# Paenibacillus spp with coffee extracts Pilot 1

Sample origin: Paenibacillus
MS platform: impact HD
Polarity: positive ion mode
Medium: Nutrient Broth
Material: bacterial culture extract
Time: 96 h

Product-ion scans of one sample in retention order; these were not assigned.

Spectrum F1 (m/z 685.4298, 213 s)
# major (15–50 %)
86.0571 120.0477 231.1501 324.2153 342.1718 360.1817 441.2993 685.4279
# dominant (> 50 %)
183.1237 211.1222 217.1126 229.1342 245.1102 473.2704

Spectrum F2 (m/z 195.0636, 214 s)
# trace (≤ 4 %)
98.0238 139.0374 150.9398
# minor (4–15 %)
83.0201 109.0040 154.0441
# major (15–50 %)
110.0359 123.0096 195.0638
# dominant (> 50 %)
138.0353

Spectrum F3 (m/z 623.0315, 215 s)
# minor (4–15 %)
289.9282 331.9414 351.9486 413.9682 415.9646 457.9776 541.0053
# major (15–50 %)
393.9612 455.9811 475.9871 477.9839 558.0146
# dominant (> 50 %)
540.0037 623.0309

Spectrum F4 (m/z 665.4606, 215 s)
# minor (4–15 %)
70.0224 86.0569 184.1276 199.1570 230.1375 325.2171 342.2274 439.2836 440.2883
# major (15–50 %)
183.1239 211.1221 227.1546 324.2149
# dominant (> 50 %)
229.1342

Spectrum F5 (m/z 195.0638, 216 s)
# trace (≤ 4 %)
98.0222 139.0384 154.0446
# minor (4–15 %)
83.0206 109.0046
# major (15–50 %)
110.0363 123.0095 195.0638
# dominant (> 50 %)
138.0354

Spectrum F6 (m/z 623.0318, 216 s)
# minor (4–15 %)
289.9278 331.9417 351.9493 415.9647 457.9767 541.0076
# major (15–50 %)
393.9619 413.9683 455.9810 475.9885 477.9843 558.0142
# dominant (> 50 %)
540.0031 623.0313

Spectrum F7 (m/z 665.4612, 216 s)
# minor (4–15 %)
70.0224 86.0573 120.0470 199.1570 212.1253 230.1378 326.1951 342.2281 439.2834
# major (15–50 %)
183.1241 211.1223 227.1548 324.2152
# dominant (> 50 %)
229.1342

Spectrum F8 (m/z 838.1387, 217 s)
# major (15–50 %)
183.1246 211.1226 229.1336 324.2158 373.2145 401.2109 442.3030 455.2597 583.3211 611.3548 653.3596 724.4424
# dominant (> 50 %)
245.0949 441.3014

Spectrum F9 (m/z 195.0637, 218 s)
# trace (≤ 4 %)
69.0020 109.0049 139.0389 154.0451
# minor (4–15 %)
83.0202
# major (15–50 %)
110.0359 123.0097 195.0636
# dominant (> 50 %)
138.0352

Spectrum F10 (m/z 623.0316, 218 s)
# minor (4–15 %)
289.9274 331.9416 351.9486 413.9687 415.9652 457.9793 541.0057
# major (15–50 %)
393.9622 455.9810 475.9885 477.9834 558.0145
# dominant (> 50 %)
540.0030 623.0307

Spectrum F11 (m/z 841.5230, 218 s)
# major (15–50 %)
229.1339 231.1499 254.1310 373.2165 455.2593 611.3527 724.4401
# dominant (> 50 %)
183.1243 211.1217 217.1111 245.0959 324.2141 441.2987 841.5173

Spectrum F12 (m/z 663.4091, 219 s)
# trace (≤ 4 %)
184.1279 197.1048 342.2273 435.2534
# minor (4–15 %)
70.0224 211.1225 230.1375 239.1204 323.1654 407.2575 439.2849
# major (15–50 %)
183.1240 322.1634
# dominant (> 50 %)
229.1344
